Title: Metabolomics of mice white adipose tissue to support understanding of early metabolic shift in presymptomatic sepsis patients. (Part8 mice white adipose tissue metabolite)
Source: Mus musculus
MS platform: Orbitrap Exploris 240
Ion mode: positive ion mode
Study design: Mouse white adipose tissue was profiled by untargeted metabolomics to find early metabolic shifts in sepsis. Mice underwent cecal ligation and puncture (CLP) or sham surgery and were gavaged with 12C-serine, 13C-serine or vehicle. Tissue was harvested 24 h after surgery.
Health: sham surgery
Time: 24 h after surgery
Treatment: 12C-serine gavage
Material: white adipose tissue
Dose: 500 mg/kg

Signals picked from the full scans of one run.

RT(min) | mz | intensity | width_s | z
10.35 | 632.277 | 5.5e4 | 7 | -
10.36 | 370.295 | 1.5e5 | 11 | -
10.36 | 115.039 | 1.4e5 | 22 | -
10.36 | 804.489 | 7.0e4 | 14 | -
10.36 | 213.185 | 6.5e4 | 21 | -
10.36 | 579.361 | 6.1e4 | 7 | -
10.36 | 628.382 | 5.7e4 | 11 | -
10.37 | 546.400 | 1.0e5 | 6 | -
10.37 | 502.374 | 1.0e5 | 7 | -
10.37 | 297.279 | 7.4e4 | 13 | -
10.37 | 489.314 | 6.2e4 | 8 | -
10.38 | 455.288 | 7.4e4 | 5 | -
10.38 | 135.102 | 6.4e4 | 13 | -
10.38 | 103.075 | 6.4e4 | 7 | -
10.38 | 282.204 | 5.5e4 | 10 | -
10.39 | 458.348 | 8.9e4 | 5 | -
10.39 | 72.044 | 8.4e4 | 61 | -
10.39 | 144.983 | 8.1e4 | 59 | -
10.39 | 158.118 | 6.8e4 | 7 | -
10.41 | 414.322 | 1.0e5 | 9 | -
10.41 | 481.891 | 7.4e4 | 12 | -
10.42 | 299.258 | 3.2e5 | 6 | -
10.42 | 127.075 | 6.9e4 | 12 | -
10.42 | 106.086 | 6.3e4 | 15 | -
10.42 | 230.183 | 6.1e4 | 16 | -
10.43 | 315.134 | 8.2e4 | 19 | -
10.43 | 249.206 | 7.7e4 | 10 | -
10.43 | 467.301 | 6.9e4 | 9 | -
10.43 | 150.112 | 6.6e4 | 14 | -
10.43 | 595.372 | 6.3e4 | 6 | -
10.44 | 441.330 | 1.2e5 | 9 | -
10.44 | 469.329 | 9.1e4 | 7 | -
10.44 | 88.022 | 8.2e4 | 10 | -
10.44 | 601.374 | 7.1e4 | 12 | -
10.45 | 463.343 | 1.1e5 | 14 | -
10.45 | 215.126 | 8.5e4 | 38 | -
10.45 | 491.309 | 7.7e4 | 11 | -
10.45 | 213.160 | 7.5e4 | 55 | -
10.45 | 593.442 | 7.2e4 | 9 | -
10.45 | 326.147 | 5.8e4 | 8 | -
10.45 | 241.143 | 5.6e4 | 6 | -
10.45 | 376.819 | 5.6e4 | 5 | -
10.45 | 347.125 | 5.6e4 | 7 | -
10.46 | 403.127 | 1.1e5 | 3 | -
10.46 | 156.102 | 5.9e4 | 7 | -
10.47 | 471.236 | 6.2e5 | 5 | 1
10.47 | 371.101 | 4.6e5 | 5 | 1
10.47 | 444.299 | 3.9e5 | 5 | -
10.47 | 449.254 | 3.9e5 | 5 | -
10.47 | 487.210 | 2.6e5 | 4 | -
10.47 | 347.315 | 1.8e5 | 5 | -
10.47 | 184.133 | 7.1e4 | 9 | -
10.47 | 133.959 | 6.8e4 | 9 | -
10.47 | 88.087 | 6.3e4 | 4 | -
10.48 | 776.574 | 1.0e5 | 4 | -
10.48 | 183.138 | 9.1e4 | 63 | -
10.48 | 223.169 | 8.8e4 | 80 | -
10.48 | 619.527 | 7.8e4 | 51 | -
10.48 | 532.711 | 7.7e4 | 21 | -
10.48 | 172.170 | 7.4e4 | 18 | -
10.48 | 185.154 | 6.9e4 | 13 | -
10.48 | 129.048 | 6.8e4 | 8 | -
10.48 | 103.050 | 5.6e4 | 6 | -
10.49 | 111.080 | 8.1e4 | 19 | -
10.49 | 399.347 | 6.6e4 | 13 | -
10.49 | 331.889 | 6.3e4 | 9 | -
10.49 | 70.073 | 5.9e4 | 3 | -
10.50 | 557.348 | 9.1e4 | 43 | -
10.50 | 268.227 | 8.9e4 | 20 | -
10.50 | 255.158 | 7.9e4 | 19 | -
10.50 | 174.962 | 7.4e4 | 16 | -
10.50 | 503.799 | 7.4e4 | 20 | -
10.52 | 228.232 | 4.5e5 | 6 | 1
10.52 | 505.390 | 1.4e5 | 17 | 2
10.52 | 733.551 | 9.0e4 | 8 | -
10.52 | 415.212 | 8.3e4 | 5 | -
10.52 | 296.899 | 8.2e4 | 112 | -
10.52 | 431.777 | 7.2e4 | 7 | -
10.52 | 511.328 | 6.1e4 | 7 | -
10.53 | 380.301 | 7.3e4 | 4 | -
10.53 | 309.241 | 7.1e4 | 9 | -
10.53 | 192.008 | 6.3e4 | 7 | -
10.53 | 337.272 | 5.8e4 | 6 | -
10.54 | 314.269 | 1.5e5 | 5 | -
10.54 | 689.525 | 1.1e5 | 9 | -
10.54 | 609.881 | 7.4e4 | 16 | -
10.54 | 215.164 | 5.7e4 | 5 | -
10.54 | 549.508 | 5.6e4 | 5 | -
10.55 | 87.085 | 9.2e4 | 16 | -
10.55 | 564.359 | 8.4e4 | 30 | -
10.55 | 422.311 | 7.9e4 | 36 | -
10.55 | 84.044 | 7.5e4 | 15 | -
10.55 | 225.185 | 6.2e4 | 8 | -
10.55 | 448.350 | 6.0e4 | 7 | -
10.55 | 175.036 | 5.5e4 | 7 | -
10.56 | 143.070 | 7.7e4 | 32 | -
10.57 | 300.290 | 7.2e4 | 12 | -
10.58 | 261.221 | 7.2e4 | 3 | -
10.58 | 532.710 | 7.1e4 | 5 | -
10.59 | 213.185 | 8.4e4 | 9 | -
10.59 | 313.310 | 6.7e4 | 16 | -
10.59 | 438.342 | 6.3e4 | 3 | -
10.59 | 361.222 | 6.0e4 | 18 | -
10.60 | 379.238 | 4.3e5 | 5 | 1
10.60 | 515.263 | 3.4e5 | 5 | 1
10.60 | 493.281 | 2.9e5 | 5 | 1
10.60 | 531.236 | 1.4e5 | 4 | -
10.60 | 391.341 | 1.4e5 | 3 | -
10.60 | 223.206 | 7.9e4 | 5 | -
10.60 | 440.268 | 7.7e4 | 8 | -
10.61 | 556.442 | 5.1e5 | 10 | -
10.61 | 250.086 | 3.1e5 | 5 | -
10.61 | 362.211 | 1.8e5 | 4 | -
10.61 | 384.193 | 1.1e5 | 3 | -
10.61 | 441.330 | 9.8e4 | 4 | -
10.61 | 413.324 | 8.4e4 | 4 | -
10.61 | 163.075 | 6.4e4 | 12 | -
10.61 | 632.277 | 5.6e4 | 12 | -
10.63 | 246.862 | 1.0e5 | 95 | -
10.63 | 572.453 | 1.0e5 | 4 | -
10.63 | 237.221 | 8.2e4 | 35 | -
10.63 | 470.812 | 7.8e4 | 5 | -
10.63 | 103.050 | 7.7e4 | 14 | -
10.63 | 446.802 | 7.5e4 | 49 | -
10.63 | 258.243 | 7.2e4 | 4 | -
10.64 | 512.416 | 5.4e5 | 6 | 1
10.64 | 361.306 | 1.0e5 | 3 | -
10.64 | 481.817 | 1.0e5 | 36 | -
10.64 | 457.401 | 9.7e4 | 3 | -
10.64 | 142.123 | 8.1e4 | 13 | -
10.64 | 218.211 | 6.4e4 | 5 | -
10.64 | 336.311 | 6.1e4 | 9 | -
10.65 | 188.128 | 2.3e5 | 7 | -
10.65 | 469.393 | 1.3e5 | 5 | -
10.65 | 135.080 | 1.1e5 | 9 | -
10.65 | 352.246 | 1.1e5 | 4 | -
10.65 | 609.881 | 9.1e4 | 30 | -
10.65 | 119.086 | 8.8e4 | 22 | -
10.65 | 154.123 | 6.7e4 | 12 | -
10.65 | 244.227 | 6.6e4 | 5 | -
10.66 | 173.117 | 2.5e5 | 7 | -
10.66 | 341.209 | 2.0e5 | 5 | -
10.66 | 320.279 | 1.3e5 | 4 | -
10.66 | 771.476 | 9.9e4 | 4 | 2
10.66 | 88.022 | 7.8e4 | 9 | -
10.66 | 93.070 | 7.6e4 | 13 | -
10.66 | 337.932 | 6.0e4 | 13 | -
10.66 | 298.310 | 6.0e4 | 9 | -
10.67 | 211.206 | 1.1e5 | 4 | -
10.67 | 187.133 | 1.0e5 | 55 | -
10.67 | 363.311 | 9.0e4 | 18 | -
10.67 | 153.127 | 7.5e4 | 16 | -
10.67 | 242.248 | 7.4e4 | 4 | -
10.67 | 67.054 | 7.0e4 | 9 | -
10.67 | 281.210 | 6.2e4 | 5 | -
10.67 | 347.126 | 5.7e4 | 11 | -
10.68 | 749.464 | 1.2e5 | 5 | 2
10.68 | 776.573 | 1.1e5 | 9 | -
10.68 | 219.174 | 1.0e5 | 85 | -
10.68 | 103.075 | 7.4e4 | 13 | -
10.68 | 328.321 | 6.8e4 | 6 | -
10.68 | 197.117 | 6.6e4 | 18 | -
10.68 | 331.889 | 6.2e4 | 11 | -
10.68 | 320.921 | 5.6e4 | 9 | -
10.69 | 291.195 | 7.2e4 | 37 | -
10.69 | 135.102 | 7.1e4 | 9 | -
10.69 | 168.102 | 6.3e4 | 15 | -
10.69 | 318.264 | 5.9e4 | 5 | -
10.70 | 727.450 | 2.1e5 | 6 | 2
10.70 | 136.990 | 7.7e4 | 41 | -
10.70 | 415.211 | 6.9e4 | 9 | -
10.70 | 268.227 | 6.3e4 | 12 | -
10.70 | 455.288 | 6.2e4 | 6 | -
10.70 | 215.164 | 6.1e4 | 6 | -
10.71 | 279.232 | 1.6e5 | 16 | -
10.71 | 491.309 | 8.6e4 | 10 | -
10.71 | 518.812 | 7.6e4 | 15 | -
10.71 | 230.890 | 7.2e4 | 14 | -
10.72 | 732.547 | 1.9e5 | 6 | -
10.72 | 401.338 | 1.8e5 | 5 | -
10.72 | 261.221 | 1.8e5 | 7 | -
10.72 | 457.350 | 1.3e5 | 5 | -
10.72 | 255.158 | 8.1e4 | 6 | -
10.72 | 193.159 | 7.0e4 | 7 | -
10.72 | 144.102 | 6.0e4 | 5 | -
10.72 | 397.272 | 5.9e4 | 8 | -
10.73 | 688.521 | 2.7e5 | 7 | 1
10.73 | 559.288 | 1.3e5 | 4 | -
10.73 | 225.185 | 7.6e4 | 20 | -
10.73 | 213.160 | 7.6e4 | 9 | -
10.73 | 185.154 | 5.9e4 | 7 | -
10.75 | 705.437 | 2.8e5 | 5 | 2
10.75 | 760.464 | 7.3e4 | 5 | -
10.75 | 229.143 | 6.0e4 | 15 | -
10.76 | 644.494 | 3.7e5 | 6 | 1
10.76 | 257.247 | 7.9e4 | 16 | -
10.76 | 614.484 | 6.1e4 | 3 | -
10.76 | 177.956 | 6.0e4 | 12 | -
10.76 | 558.403 | 5.5e4 | 6 | -
10.77 | 683.424 | 3.7e5 | 6 | 2
10.77 | 706.440 | 1.2e5 | 5 | -
10.77 | 199.126 | 8.8e4 | 39 | -
10.77 | 521.829 | 8.6e4 | 16 | -
10.77 | 213.185 | 8.4e4 | 15 | -
10.77 | 237.185 | 6.7e4 | 22 | -
10.77 | 114.066 | 5.7e4 | 6 | -
10.78 | 472.780 | 8.1e4 | 47 | -
10.78 | 89.964 | 7.6e4 | 10 | -
10.78 | 528.768 | 7.5e4 | 67 | -
10.78 | 129.048 | 6.8e4 | 12 | -
10.78 | 207.159 | 6.6e4 | 14 | -
10.78 | 587.868 | 6.5e4 | 6 | -
10.78 | 445.288 | 5.9e4 | 7 | -
10.78 | 158.962 | 5.8e4 | 4 | -
10.79 | 600.468 | 5.0e5 | 5 | 1
10.79 | 135.117 | 8.5e4 | 67 | -
10.79 | 190.988 | 7.1e4 | 55 | -
10.79 | 150.112 | 6.9e4 | 17 | -
10.79 | 343.296 | 6.9e4 | 5 | -
10.79 | 361.222 | 6.0e4 | 12 | -
10.80 | 661.411 | 4.9e5 | 6 | 2
10.80 | 495.224 | 8.2e4 | 27 | -
10.80 | 551.395 | 7.2e4 | 4 | -
10.80 | 246.178 | 7.0e4 | 18 | -
10.80 | 313.310 | 6.4e4 | 9 | -
10.80 | 471.796 | 5.5e4 | 5 | -
10.81 | 529.382 | 1.4e5 | 5 | -
10.81 | 483.376 | 9.9e4 | 22 | -
10.81 | 323.916 | 8.8e4 | 68 | -
10.81 | 716.436 | 7.4e4 | 15 | -
10.81 | 760.541 | 7.3e4 | 3 | -
10.82 | 639.398 | 6.2e5 | 6 | 2
10.82 | 557.445 | 1.9e5 | 6 | -
10.82 | 369.428 | 9.9e4 | 57 | -
10.82 | 125.032 | 8.0e4 | 7 | -
10.82 | 114.055 | 7.2e4 | 7 | -
10.82 | 230.183 | 6.4e4 | 13 | -
10.82 | 315.134 | 6.2e4 | 5 | -
10.83 | 646.455 | 7.6e4 | 5 | -
10.83 | 174.962 | 6.9e4 | 12 | -
10.83 | 154.123 | 6.3e4 | 5 | -
10.83 | 532.711 | 5.7e4 | 8 | -
10.83 | 163.112 | 5.4e4 | 4 | -
10.84 | 576.378 | 3.4e5 | 5 | 1
10.84 | 70.073 | 6.7e4 | 10 | -
10.85 | 468.389 | 5.3e5 | 6 | -
10.85 | 384.838 | 7.4e4 | 7 | -
10.85 | 143.107 | 7.0e4 | 8 | -
10.85 | 632.277 | 6.0e4 | 3 | -
10.87 | 281.247 | 1.6e5 | 13 | -
10.87 | 507.369 | 1.3e5 | 5 | -
10.87 | 358.308 | 9.5e4 | 9 | -
10.87 | 624.442 | 8.2e4 | 6 | -
10.87 | 88.022 | 8.0e4 | 15 | -
10.87 | 193.122 | 7.8e4 | 73 | -
10.87 | 619.527 | 7.4e4 | 28 | -
10.87 | 175.036 | 6.3e4 | 9 | -
10.88 | 661.312 | 2.7e5 | 103 | -
10.88 | 485.356 | 2.0e5 | 5 | 2
10.88 | 144.066 | 8.4e4 | 85 | -
10.88 | 98.079 | 7.6e4 | 59 | -
10.88 | 415.211 | 6.4e4 | 9 | -
10.88 | 207.174 | 5.9e4 | 14 | -
10.89 | 424.363 | 3.8e5 | 7 | -
10.89 | 336.326 | 3.5e5 | 11 | 1
10.89 | 679.341 | 9.4e4 | 58 | -
10.89 | 187.133 | 7.5e4 | 9 | -
10.90 | 463.342 | 2.1e5 | 5 | 2
10.90 | 672.489 | 1.7e5 | 6 | -
10.90 | 580.416 | 8.9e4 | 13 | -
10.90 | 73.969 | 6.8e4 | 7 | -
10.91 | 319.284 | 1.1e5 | 26 | -
10.91 | 602.429 | 8.8e4 | 4 | -
10.91 | 144.983 | 7.0e4 | 3 | -
10.91 | 313.310 | 6.5e4 | 7 | -
10.92 | 702.536 | 6.6e4 | 9 | -
10.92 | 336.311 | 6.4e4 | 3 | -
10.92 | 96.044 | 5.9e4 | 7 | -
10.92 | 152.969 | 5.6e4 | 7 | -
10.93 | 368.425 | 3.4e5 | 71 | -
10.93 | 441.330 | 2.5e5 | 5 | 2
10.93 | 628.463 | 1.8e5 | 6 | -
10.93 | 291.232 | 1.0e5 | 4 | -
10.93 | 558.403 | 9.0e4 | 13 | -
10.93 | 267.231 | 8.3e4 | 68 | -
10.93 | 313.177 | 7.6e4 | 18 | -
10.93 | 229.143 | 5.9e4 | 7 | -
10.94 | 820.599 | 1.4e5 | 5 | -
10.94 | 420.319 | 1.2e5 | 66 | -
10.94 | 163.075 | 7.3e4 | 30 | -
10.94 | 369.384 | 7.1e4 | 10 | -
10.94 | 103.075 | 7.1e4 | 20 | -
10.94 | 192.008 | 6.4e4 | 7 | -
10.94 | 184.133 | 6.2e4 | 5 | -
10.95 | 517.779 | 8.3e4 | 28 | -
10.95 | 153.127 | 8.0e4 | 14 | -
10.95 | 507.793 | 7.8e4 | 25 | -
10.95 | 402.358 | 7.1e4 | 12 | -
10.95 | 380.301 | 6.3e4 | 3 | -
10.95 | 187.096 | 6.0e4 | 5 | -
10.96 | 540.447 | 4.9e5 | 5 | 1
10.96 | 399.359 | 4.6e5 | 5 | 1
10.96 | 620.404 | 2.9e5 | 5 | 1
10.96 | 658.510 | 1.0e5 | 11 | -
10.96 | 421.340 | 9.2e4 | 3 | -
10.96 | 419.818 | 9.0e4 | 3 | -
10.96 | 267.268 | 7.4e4 | 29 | -
10.98 | 776.572 | 2.0e5 | 6 | -
10.98 | 127.075 | 7.3e4 | 15 | -
10.98 | 503.799 | 6.7e4 | 14 | -
10.98 | 89.964 | 6.2e4 | 7 | -
10.98 | 315.253 | 5.6e4 | 5 | -
10.99 | 699.267 | 2.7e5 | 106 | -
10.99 | 461.363 | 1.1e5 | 15 | -
10.99 | 87.085 | 9.7e4 | 14 | -
10.99 | 253.143 | 8.6e4 | 25 | -
11.00 | 468.290 | 1.5e5 | 4 | -
11.00 | 469.294 | 1.3e5 | 7 | -
11.00 | 514.377 | 1.2e5 | 13 | -
11.00 | 536.390 | 1.2e5 | 11 | -
11.00 | 543.842 | 8.3e4 | 27 | -
11.00 | 365.303 | 8.3e4 | 29 | -
11.00 | 174.962 | 6.1e4 | 7 | -
11.00 | 319.284 | 6.0e4 | 7 | -
11.00 | 532.711 | 5.6e4 | 7 | -
11.01 | 732.547 | 3.7e5 | 5 | 1
11.01 | 508.323 | 1.4e5 | 7 | -
11.01 | 297.279 | 9.4e4 | 62 | -
11.01 | 199.133 | 7.0e4 | 26 | -
11.01 | 309.241 | 6.6e4 | 11 | -
11.01 | 150.112 | 5.9e4 | 3 | -
11.02 | 237.185 | 7.4e4 | 13 | -
11.02 | 206.988 | 7.3e4 | 5 | -
11.02 | 300.290 | 6.4e4 | 7 | -
11.03 | 255.232 | 4.2e5 | 7 | 1
11.03 | 664.428 | 1.5e5 | 5 | -
11.03 | 760.541 | 7.1e4 | 3 | -
11.03 | 315.134 | 6.4e4 | 9 | -
11.04 | 688.521 | 4.6e5 | 5 | 1
11.04 | 584.472 | 2.2e5 | 6 | -
11.04 | 237.221 | 1.8e5 | 6 | -
11.04 | 242.248 | 1.0e5 | 4 | -
11.04 | 248.258 | 7.9e4 | 3 | -
11.04 | 131.070 | 6.3e4 | 4 | -
11.04 | 129.048 | 5.3e4 | 5 | -
11.05 | 760.464 | 1.0e5 | 20 | -
11.05 | 185.154 | 6.9e4 | 5 | -
11.05 | 70.073 | 6.9e4 | 13 | -
11.05 | 168.102 | 5.9e4 | 16 | -
11.05 | 233.174 | 5.4e4 | 5 | -
11.06 | 644.494 | 6.0e5 | 5 | 1
11.06 | 485.306 | 3.6e5 | 6 | 1
11.06 | 952.578 | 2.1e5 | 6 | 1
11.06 | 496.384 | 1.7e5 | 7 | -
11.07 | 678.338 | 4.7e5 | 99 | -
11.07 | 485.809 | 3.9e5 | 8 | -
11.07 | 716.516 | 1.2e5 | 18 | -
11.07 | 700.264 | 1.1e5 | 92 | -
11.07 | 103.050 | 7.3e4 | 8 | -
11.07 | 287.269 | 7.1e4 | 7 | -
11.09 | 286.274 | 1.0e5 | 8 | -
11.09 | 257.247 | 6.6e4 | 3 | -
11.09 | 313.310 | 6.3e4 | 4 | -
11.09 | 88.022 | 6.1e4 | 5 | -
11.09 | 434.852 | 6.0e4 | 5 | -
11.10 | 253.180 | 8.3e4 | 66 | -
11.10 | 121.954 | 6.5e4 | 9 | -
11.10 | 244.227 | 5.6e4 | 14 | -
11.11 | 414.270 | 2.8e5 | 12 | -
11.11 | 109.065 | 1.0e5 | 210 | -
11.11 | 628.500 | 9.5e4 | 5 | -
11.11 | 152.969 | 5.6e4 | 7 | -
11.12 | 908.552 | 3.4e5 | 5 | 1
11.12 | 312.363 | 2.0e5 | 9 | -
11.12 | 429.240 | 1.7e5 | 12 | -
11.12 | 463.293 | 1.5e5 | 6 | 2
11.12 | 150.027 | 1.3e5 | 29 | -
11.12 | 564.359 | 9.3e4 | 18 | -
11.12 | 415.211 | 8.2e4 | 45 | -
11.12 | 377.326 | 8.1e4 | 7 | -
11.12 | 587.868 | 7.4e4 | 7 | -
11.12 | 331.889 | 6.5e4 | 6 | -
11.13 | 71.086 | 2.6e5 | 18 | -
11.13 | 358.368 | 2.2e5 | 5 | -
11.13 | 708.457 | 1.2e5 | 5 | -
11.13 | 113.132 | 8.0e4 | 8 | -
11.13 | 187.133 | 7.5e4 | 6 | -
11.13 | 632.277 | 7.3e4 | 5 | -
11.13 | 75.811 | 7.2e4 | 64 | -
11.13 | 174.962 | 6.9e4 | 12 | -
11.13 | 479.371 | 6.5e4 | 9 | -
11.14 | 864.526 | 4.4e5 | 5 | 1
11.14 | 452.358 | 9.8e4 | 11 | -
11.14 | 143.070 | 8.6e4 | 37 | -
11.14 | 167.034 | 8.0e4 | 11 | -
11.14 | 139.075 | 7.9e4 | 181 | -
11.14 | 154.123 | 6.7e4 | 13 | -
11.14 | 213.160 | 6.3e4 | 5 | -
11.14 | 790.588 | 6.0e4 | 5 | -
11.15 | 631.393 | 9.0e4 | 8 | -
